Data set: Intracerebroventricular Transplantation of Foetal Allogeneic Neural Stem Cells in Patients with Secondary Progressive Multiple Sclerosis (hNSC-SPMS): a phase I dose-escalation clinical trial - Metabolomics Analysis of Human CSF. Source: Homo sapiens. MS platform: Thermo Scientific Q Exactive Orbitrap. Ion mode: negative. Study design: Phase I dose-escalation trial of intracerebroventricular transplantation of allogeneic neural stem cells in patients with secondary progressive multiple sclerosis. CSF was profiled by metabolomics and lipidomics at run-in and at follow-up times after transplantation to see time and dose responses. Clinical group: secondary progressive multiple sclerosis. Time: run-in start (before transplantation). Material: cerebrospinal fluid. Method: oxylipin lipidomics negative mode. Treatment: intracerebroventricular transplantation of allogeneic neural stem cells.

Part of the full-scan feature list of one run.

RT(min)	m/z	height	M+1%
0.29	165.0400	9.1e6	4
0.29	313.0787	7.0e6	-
0.29	655.1597	1.4e6	57
0.29	314.0782	1.4e6	-
0.29	297.0472	1.3e6	-
0.29	729.1787	1.1e6	65
0.29	389.0767	9.8e5	27
0.29	315.0753	9.6e5	-
0.29	166.0396	9.2e5	-
0.29	521.0827	8.0e5	43
0.29	269.2124	7.5e5	16
0.29	255.2330	4.9e5	13
0.29	743.1400	4.8e5	64
0.29	593.1226	4.7e5	54
0.29	581.1407	4.6e5	57
0.29	435.0821	4.2e5	31
0.29	497.0930	3.9e5	34
0.29	387.0975	3.5e5	29
0.38	122.0348	3.3e5	-
0.40	106.0397	1.8e6	6
0.41	148.0506	3.9e5	-
0.45	103.0387	8.3e5	-
0.55	288.9368	3.8e5	-
0.55	130.9825	2.1e6	2
0.55	304.9091	5.9e5	19
0.55	275.9062	5.2e5	14
0.56	272.9592	6.7e6	28
0.56	386.9397	1.2e6	40
0.56	156.9984	5.2e5	12
0.56	270.9800	5.2e5	25
0.56	262.9303	4.5e5	26
0.56	148.9488	3.8e5	15
0.56	244.9640	1.3e6	27
0.57	158.9776	5.7e6	2
0.57	340.9465	3.6e5	23
0.58	408.9339	8.4e5	32
0.58	159.9783	7.2e5	14
0.58	476.9213	5.5e5	34
0.58	612.8962	5.3e5	33
0.58	544.9087	4.9e5	34
